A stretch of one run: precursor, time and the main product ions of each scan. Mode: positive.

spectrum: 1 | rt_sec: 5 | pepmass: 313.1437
#mz INTENSITY
91.052 0.73
149.019 1.00
205.079 0.30
239.062 0.07
$$$$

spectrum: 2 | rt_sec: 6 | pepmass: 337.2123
#mz INTENSITY
59.063 1.00
279.094 0.06
337.212 0.66
$$$$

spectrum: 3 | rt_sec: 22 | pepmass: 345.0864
#mz INTENSITY
57.043 0.08
75.992 0.13
93.017 0.23
95.014 0.12
110.043 0.09
112.891 0.09
133.082 0.10
181.993 0.36
183.990 0.98
185.987 0.32
236.993 0.20
238.989 0.14
255.084 0.12
256.093 0.09
285.158 0.16
289.995 0.10
291.991 0.17
299.076 0.18
301.090 0.15
327.187 0.10
328.072 0.75
328.196 1.00
$$$$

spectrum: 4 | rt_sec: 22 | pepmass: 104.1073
#mz INTENSITY
58.067 0.67
59.074 0.07
60.082 0.83
104.105 1.00
$$$$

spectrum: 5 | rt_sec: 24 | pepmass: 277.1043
#mz INTENSITY
112.896 0.38
136.940 0.03
277.105 1.00
$$$$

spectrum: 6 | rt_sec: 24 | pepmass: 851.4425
#mz INTENSITY
136.940 0.23
234.916 0.29
292.876 0.37
294.878 0.22
308.847 0.21
316.915 0.25
332.898 0.40
360.741 0.13
488.836 0.15
540.715 0.16
554.847 0.15
570.828 0.18
653.841 0.15
655.826 0.19
671.823 0.15
752.803 0.16
753.699 0.24
753.810 0.21
753.841 0.15
764.477 0.14
791.179 0.14
851.433 1.00
$$$$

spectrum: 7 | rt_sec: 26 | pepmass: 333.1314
#mz INTENSITY
136.940 1.00
234.917 0.60
333.133 0.43
$$$$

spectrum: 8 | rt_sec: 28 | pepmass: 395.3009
#mz INTENSITY
104.107 1.00
136.940 0.05
138.935 0.04
222.985 0.05
294.927 0.10
296.873 0.05
296.933 0.13
297.118 0.06
297.180 0.05
335.155 0.03
395.304 0.36
$$$$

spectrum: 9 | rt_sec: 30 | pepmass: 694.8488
#mz INTENSITY
160.902 0.06
176.877 0.12
292.193 0.10
308.846 0.11
309.122 0.10
318.924 0.09
332.898 0.11
340.993 0.11
366.115 0.06
367.126 0.08
416.879 0.07
425.133 0.81
427.131 0.11
438.980 0.08
498.888 0.07
536.974 0.15
579.540 1.00
596.801 0.06
596.872 0.07
634.823 0.10
634.916 0.16
634.960 0.14
$$$$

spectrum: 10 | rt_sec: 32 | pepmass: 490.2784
#mz INTENSITY
104.108 1.00
392.907 0.03
414.218 0.33
416.225 0.05
473.299 0.03
490.284 0.48
$$$$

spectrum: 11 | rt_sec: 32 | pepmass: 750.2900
#mz INTENSITY
364.120 1.00
425.135 0.25
750.293 0.25
$$$$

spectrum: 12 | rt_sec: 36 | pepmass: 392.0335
#mz INTENSITY
149.025 0.39
150.027 0.17
169.090 0.04
195.124 0.04
211.133 0.04
262.143 0.05
291.185 0.03
293.175 0.10
293.195 0.03
308.205 0.05
357.193 0.11
364.166 0.04
374.241 0.16
375.210 0.12
375.246 0.62
376.259 1.00
$$$$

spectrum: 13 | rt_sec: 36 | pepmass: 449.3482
#mz INTENSITY
74.098 0.14
88.114 0.01
298.137 0.01
302.182 0.01
318.311 0.01
376.260 0.12
414.191 0.01
432.180 0.01
432.213 0.01
449.349 1.00
$$$$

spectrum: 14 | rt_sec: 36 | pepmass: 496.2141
#mz INTENSITY
398.241 0.12
414.216 1.00
496.217 0.13
$$$$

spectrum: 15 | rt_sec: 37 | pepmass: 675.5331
#mz INTENSITY
140.144 0.03
300.278 0.40
376.260 0.17
437.187 0.02
460.411 0.16
486.428 0.04
487.905 0.56
488.405 0.03
599.548 0.25
675.525 1.00
$$$$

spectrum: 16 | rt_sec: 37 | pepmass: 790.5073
#mz INTENSITY
414.215 1.00
415.219 0.96
$$$$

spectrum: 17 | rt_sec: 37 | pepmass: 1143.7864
#mz INTENSITY
376.259 0.66
393.285 1.00
751.509 0.31
768.537 0.80
1143.791 0.33
$$$$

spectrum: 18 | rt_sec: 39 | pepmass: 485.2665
#mz INTENSITY
71.063 1.00
88.111 0.04
88.119 0.05
124.998 0.03
185.015 0.04
201.024 0.04
376.267 0.08
380.184 0.04
380.201 0.04
398.223 0.21
399.237 0.06
414.215 0.23
414.233 0.04
425.130 0.22
468.325 0.09
$$$$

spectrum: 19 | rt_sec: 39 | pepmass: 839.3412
#mz INTENSITY
425.136 0.27
453.169 1.00
463.366 0.39
464.368 0.45
839.340 0.22
$$$$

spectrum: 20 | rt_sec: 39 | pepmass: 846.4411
#mz INTENSITY
119.085 0.08
281.138 0.05
415.213 1.00
432.237 0.64
661.614 0.10
829.472 0.04
846.445 0.42
$$$$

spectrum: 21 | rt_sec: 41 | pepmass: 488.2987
#mz INTENSITY
58.069 0.07
74.098 0.06
140.144 0.18
263.734 0.04
300.277 1.00
300.781 0.34
321.277 0.08
347.290 0.06
348.288 0.07
376.261 0.46
377.266 0.10
414.221 0.05
460.413 0.63
461.416 0.15
486.431 0.30
488.301 0.46
$$$$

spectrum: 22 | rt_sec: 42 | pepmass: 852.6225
#mz INTENSITY
102.128 0.03
437.193 0.23
438.196 0.21
477.381 1.00
852.629 0.15
$$$$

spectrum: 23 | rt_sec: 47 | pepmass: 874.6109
#mz INTENSITY
460.413 1.00
689.644 0.12
874.622 0.54
$$$$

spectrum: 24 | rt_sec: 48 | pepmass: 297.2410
#mz INTENSITY
109.102 0.05
121.101 0.04
127.072 0.05
147.115 0.04
149.023 1.00
150.027 0.98
175.072 0.10
205.090 0.17
206.091 0.25
233.217 0.03
235.143 0.05
261.224 0.05
269.161 0.04
279.197 0.10
279.232 0.40
280.163 0.42
297.241 0.58
$$$$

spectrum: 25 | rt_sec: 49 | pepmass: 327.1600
#mz INTENSITY
98.984 0.08
121.028 0.19
131.051 0.08
149.060 0.33
151.054 0.05
152.059 0.05
153.067 0.05
177.054 0.20
177.092 0.05
197.091 0.03
201.125 0.08
205.086 1.00
215.026 0.05
228.087 0.06
233.045 0.04
235.074 0.04
250.999 0.03
251.050 0.05
281.123 0.05
309.154 0.23
310.228 0.04
327.162 0.96
$$$$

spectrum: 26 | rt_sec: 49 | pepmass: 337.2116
#mz INTENSITY
59.063 1.00
127.052 0.03
233.151 0.04
279.093 0.09
319.225 0.15
319.252 0.11
320.083 0.07
320.250 0.08
$$$$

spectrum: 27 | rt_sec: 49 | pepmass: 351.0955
#mz INTENSITY
149.059 0.04
260.185 0.06
333.252 0.12
334.257 1.00
351.100 0.93
$$$$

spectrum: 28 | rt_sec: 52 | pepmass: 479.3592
#mz INTENSITY
88.113 0.14
102.129 0.02
300.276 0.01
308.198 0.02
359.183 0.01
374.246 0.01
381.104 0.01
381.254 0.02
392.254 0.04
397.245 0.01
462.199 0.02
462.238 0.01
479.360 1.00
$$$$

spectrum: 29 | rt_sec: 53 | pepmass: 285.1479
#mz INTENSITY
88.113 0.05
95.088 0.03
107.049 0.15
120.970 0.05
121.029 0.10
135.043 0.16
135.082 0.15
149.059 0.06
155.089 0.03
163.076 0.38
165.068 0.03
183.077 0.03
183.105 0.03
201.122 0.04
202.965 0.09
211.077 0.07
239.100 0.04
243.130 0.08
267.145 0.05
267.229 0.09
268.202 0.03
285.151 1.00
$$$$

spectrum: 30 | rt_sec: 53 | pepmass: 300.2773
#mz INTENSITY
58.068 0.20
123.118 0.01
139.073 0.01
140.143 0.19
171.126 0.01
209.151 0.07
235.167 0.08
259.165 0.01
261.181 0.02
263.734 0.06
265.159 0.01
265.219 0.02
275.198 0.03
283.227 0.01
300.278 1.00
$$$$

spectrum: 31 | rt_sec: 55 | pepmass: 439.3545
#mz INTENSITY
58.067 0.05
140.142 0.08
263.736 0.04
300.278 1.00
300.777 0.04
321.278 0.04
347.294 0.05
348.283 0.04
357.143 0.03
439.350 0.13
$$$$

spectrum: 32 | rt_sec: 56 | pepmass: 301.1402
#mz INTENSITY
58.068 0.08
59.070 0.01
140.143 0.07
141.146 0.02
180.979 0.01
209.151 0.02
210.152 0.02
235.167 0.02
236.169 0.02
240.232 0.01
259.166 0.01
261.180 0.01
262.188 0.01
264.235 0.03
264.740 0.01
275.196 0.01
276.208 0.01
283.168 0.01
301.142 1.00
$$$$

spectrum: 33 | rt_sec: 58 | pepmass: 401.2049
#mz INTENSITY
59.062 0.40
88.113 0.16
89.116 0.04
103.084 0.01
296.961 0.02
313.143 0.04
319.130 0.03
319.196 0.02
341.097 0.07
366.307 0.02
384.329 0.04
401.209 1.00
$$$$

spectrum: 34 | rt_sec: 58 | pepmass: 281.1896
#mz INTENSITY
91.055 0.04
109.099 0.03
122.036 0.03
127.081 0.06
131.084 0.06
149.023 0.53
150.026 0.79
151.028 1.00
198.124 0.03
205.084 0.05
206.087 0.16
207.090 0.22
219.116 0.07
220.123 0.03
234.137 0.06
245.226 0.04
249.164 0.09
251.178 0.17
263.244 0.04
$$$$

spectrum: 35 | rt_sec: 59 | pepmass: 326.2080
#mz INTENSITY
98.022 0.10
121.102 0.06
123.040 0.07
145.064 0.15
161.103 0.08
165.053 0.18
172.087 0.13
173.094 0.35
201.126 1.00
209.117 0.07
213.124 0.08
221.117 0.24
253.142 0.10
277.184 0.16
280.133 0.20
285.161 0.08
291.232 0.14
294.283 0.11
309.207 0.47
309.233 0.22
309.250 0.08
326.208 0.72
$$$$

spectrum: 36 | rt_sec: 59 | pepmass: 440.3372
#mz INTENSITY
57.072 0.01
71.087 0.03
85.032 0.02
88.111 0.01
95.088 0.01
99.008 0.02
113.131 0.03
117.020 0.01
144.094 0.01
180.978 0.19
198.991 0.15
264.235 0.01
300.281 0.01
300.778 0.06
301.279 0.03
311.116 0.08
321.205 0.01
405.266 0.01
405.303 0.01
423.238 0.17
423.337 0.02
440.337 1.00
$$$$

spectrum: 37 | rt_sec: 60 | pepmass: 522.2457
#mz INTENSITY
105.071 0.16
119.048 0.05
244.256 0.03
265.110 0.11
274.276 0.03
304.200 0.09
305.212 0.13
337.277 0.08
385.166 0.12
462.134 0.07
505.224 1.00
505.330 0.08
522.250 0.72
$$$$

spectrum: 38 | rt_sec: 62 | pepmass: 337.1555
#mz INTENSITY
59.063 1.00
149.059 0.03
187.071 0.04
216.947 0.04
221.116 0.03
254.155 0.05
319.259 0.04
$$$$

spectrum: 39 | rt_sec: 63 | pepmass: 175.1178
#mz INTENSITY
60.058 0.09
70.067 0.53
98.059 0.02
112.085 0.03
116.072 0.13
130.098 0.09
157.113 0.02
158.096 0.07
175.119 1.00
$$$$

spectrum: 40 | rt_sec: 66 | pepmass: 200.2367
#mz INTENSITY
54.988 0.09
57.072 0.04
71.953 0.04
98.975 1.00
140.002 0.21
158.995 0.13
159.031 0.13
200.236 0.72
$$$$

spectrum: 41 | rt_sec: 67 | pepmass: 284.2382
#mz INTENSITY
57.071 0.03
81.074 0.03
95.090 0.05
98.984 0.26
109.096 0.02
155.048 0.07
155.146 0.03
161.098 0.05
179.166 0.03
183.115 0.05
189.162 0.03
211.111 0.17
226.156 0.04
235.164 0.05
242.219 0.04
249.156 0.02
249.184 0.06
256.259 0.04
266.217 0.03
267.174 0.52
267.228 0.03
284.237 1.00
$$$$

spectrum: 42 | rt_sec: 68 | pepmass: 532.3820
#mz INTENSITY
133.085 0.03
165.088 0.03
233.189 0.02
259.200 0.02
277.220 0.04
321.240 0.02
403.229 0.07
473.199 0.05
473.227 0.02
489.249 0.02
515.358 0.42
532.379 1.00
$$$$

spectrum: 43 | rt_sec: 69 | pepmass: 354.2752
#mz INTENSITY
59.063 0.10
88.113 1.00
103.075 0.04
119.087 0.05
140.142 0.05
189.156 0.03
191.188 0.07
253.146 0.04
277.209 0.04
319.223 0.05
319.264 0.13
336.325 0.14
337.195 0.04
337.222 0.07
337.276 0.35
337.323 0.03
354.279 0.96
$$$$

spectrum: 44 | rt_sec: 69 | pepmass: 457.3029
#mz INTENSITY
59.063 0.20
71.064 0.01
107.083 0.01
215.101 0.01
337.196 0.01
397.250 0.01
399.241 0.03
439.317 0.02
440.282 0.09
457.304 1.00
$$$$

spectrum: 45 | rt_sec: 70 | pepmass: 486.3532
#mz INTENSITY
88.112 0.28
299.155 0.01
399.241 0.09
427.225 0.02
427.241 0.05
469.354 0.01
486.357 1.00
$$$$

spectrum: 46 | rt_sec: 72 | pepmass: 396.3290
#mz INTENSITY
57.071 0.08
89.062 0.11
133.084 0.12
177.116 0.03
235.203 0.07
239.151 0.16
335.283 0.03
337.229 0.04
361.225 0.05
379.223 0.17
379.304 1.00
$$$$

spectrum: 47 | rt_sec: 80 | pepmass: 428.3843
#mz INTENSITY
59.062 0.26
88.111 0.35
102.128 0.21
109.103 0.05
127.111 0.07
288.201 0.13
319.262 0.08
322.186 0.50
336.204 0.08
340.204 0.08
361.268 0.06
375.325 0.12
379.257 0.06
379.287 0.18
387.068 0.24
392.283 0.09
393.243 0.24
393.337 0.23
410.286 0.38
411.266 0.09
411.306 0.45
428.386 1.00
$$$$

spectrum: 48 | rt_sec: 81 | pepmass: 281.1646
#mz INTENSITY
121.030 0.03
123.035 0.03
149.023 0.53
150.026 0.76
151.028 1.00
205.089 0.03
206.088 0.08
207.090 0.16
281.168 0.34
$$$$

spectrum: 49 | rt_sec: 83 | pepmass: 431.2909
#mz INTENSITY
59.064 1.00
85.032 0.07
88.111 0.03
89.112 0.07
89.119 0.05
149.057 0.09
203.184 0.10
349.187 0.13
354.176 0.05
396.248 0.19
396.324 0.19
399.204 0.10
$$$$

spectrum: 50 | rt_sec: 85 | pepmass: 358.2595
#mz INTENSITY
115.039 0.03
133.100 0.04
163.109 0.05
165.057 0.05
175.112 0.06
179.104 0.04
193.125 0.09
214.956 0.03
221.114 0.08
229.048 0.03
249.184 0.06
253.143 0.18
256.962 0.50
277.178 0.04
281.207 0.32
285.241 0.13
291.232 0.05
309.206 0.77
323.288 0.07
340.305 0.04
341.093 1.00
341.297 0.12
$$$$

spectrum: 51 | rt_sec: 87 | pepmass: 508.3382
#mz INTENSITY
104.105 0.02
105.071 0.01
106.069 0.01
149.020 0.01
184.070 0.11
227.179 0.03
230.242 0.05
362.302 0.01
365.283 0.02
366.264 0.01
367.267 0.06
367.284 0.02
384.148 0.01
397.247 0.02
413.241 0.04
465.250 0.01
473.273 0.02
490.338 0.04
491.223 0.06
491.248 0.04
499.351 0.01
508.335 1.00
$$$$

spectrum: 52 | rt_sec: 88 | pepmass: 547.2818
#mz INTENSITY
59.062 0.10
89.061 0.03
124.999 0.03
133.085 0.04
177.113 0.02
184.071 0.70
185.074 0.15
248.209 0.03
292.239 0.07
336.260 0.03
403.235 0.03
404.233 0.08
529.369 0.07
530.375 0.49
547.278 1.00
$$$$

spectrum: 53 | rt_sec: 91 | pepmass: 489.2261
#mz INTENSITY
59.062 0.05
105.070 0.18
119.050 0.07
249.108 0.04
293.109 0.06
301.135 0.01
357.285 0.02
357.293 0.04
357.303 0.04
369.159 0.03
369.182 0.03
383.163 0.03
392.353 0.02
392.371 0.01
472.349 0.04
489.228 1.00
$$$$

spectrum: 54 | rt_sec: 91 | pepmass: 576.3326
#mz INTENSITY
88.113 0.34
146.979 0.06
149.020 0.05
150.026 0.04
151.023 0.03
177.107 0.05
238.157 0.04
279.160 0.13
280.171 0.09
391.303 0.12
413.333 0.05
459.230 0.06
459.251 0.32
459.267 0.17
479.387 0.21
496.404 0.06
496.423 0.42
518.323 1.00
559.387 0.10
$$$$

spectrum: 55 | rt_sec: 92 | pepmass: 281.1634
#mz INTENSITY
122.031 0.03
123.034 0.03
131.087 0.03
149.023 0.45
150.026 0.66
151.028 1.00
206.089 0.08
207.093 0.16
219.119 0.03
220.130 0.04
235.155 0.04
249.165 0.08
251.176 0.06
263.238 0.05
281.167 0.29
$$$$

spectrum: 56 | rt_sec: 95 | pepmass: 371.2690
#mz INTENSITY
59.063 0.77
71.086 0.05
121.064 0.03
122.075 0.04
129.059 0.03
165.097 0.06
166.096 0.03
227.126 0.12
228.135 0.16
241.146 0.03
248.203 0.04
257.205 0.03
272.224 0.26
285.242 0.05
289.224 0.04
312.291 0.05
326.308 0.05
336.298 0.03
336.320 0.04
354.275 0.16
371.274 1.00
$$$$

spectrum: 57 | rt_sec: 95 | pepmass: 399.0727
#mz INTENSITY
59.063 0.20
88.111 0.18
123.122 0.04
171.111 0.05
199.070 0.13
256.960 0.15
296.291 1.00
299.155 0.08
299.171 0.06
317.111 0.26
317.129 0.20
338.968 0.31
381.299 0.09
382.363 0.04
$$$$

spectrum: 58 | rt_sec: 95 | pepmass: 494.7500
#mz INTENSITY
183.146 0.44
214.249 0.34
215.246 0.20
309.263 0.57
353.275 1.00
354.273 0.44
459.356 0.20
477.316 0.51
$$$$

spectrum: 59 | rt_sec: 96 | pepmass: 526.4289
#mz INTENSITY
104.109 0.03
133.093 0.05
177.113 0.06
184.079 0.04
186.075 0.05
214.244 0.03
214.257 0.04
327.218 0.05
341.283 0.03
341.302 0.08
341.322 0.05
385.271 0.33
385.297 0.03
467.248 0.04
467.270 0.14
483.245 0.12
508.214 0.05
508.295 0.10
509.397 0.23
509.434 0.05
518.309 0.06
526.435 1.00
$$$$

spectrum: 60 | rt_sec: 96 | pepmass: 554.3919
#mz INTENSITY
184.072 0.11
478.326 0.07
496.339 1.00
554.394 0.20
$$$$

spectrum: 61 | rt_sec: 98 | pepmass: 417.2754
#mz INTENSITY
59.063 1.00
88.116 0.24
89.119 0.28
118.121 0.15
119.085 0.10
123.045 0.11
153.095 0.08
215.102 0.10
245.198 0.16
297.173 0.35
301.150 0.23
335.132 0.31
335.200 0.16
335.292 0.12
336.240 0.18
357.189 0.38
357.224 0.51
376.187 0.26
381.315 0.35
399.283 0.27
399.319 0.56
400.358 0.85
$$$$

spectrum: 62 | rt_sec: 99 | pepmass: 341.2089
#mz INTENSITY
59.060 0.03
107.053 0.09
135.047 0.06
135.080 0.29
149.060 0.17
149.096 0.04
152.060 0.06
163.074 0.07
163.111 0.41
165.065 0.03
167.084 0.07
184.111 0.48
198.118 0.04
212.147 0.20
219.137 0.61
229.043 0.04
267.141 0.03
268.210 0.28
281.209 0.04
323.230 0.06
323.290 0.12
341.212 1.00
$$$$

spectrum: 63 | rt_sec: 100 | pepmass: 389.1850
#mz INTENSITY
59.061 0.02
111.095 0.02
125.093 0.01
129.054 0.02
371.290 0.01
371.329 0.02
372.260 0.02
372.320 0.05
389.185 1.00
$$$$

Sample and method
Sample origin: Mus musculus
Time: 24 weeks of age
Material: sciatic nerve
Treatment: high-fat diet, diet reversed to control
Strain: C57BL/6
Study: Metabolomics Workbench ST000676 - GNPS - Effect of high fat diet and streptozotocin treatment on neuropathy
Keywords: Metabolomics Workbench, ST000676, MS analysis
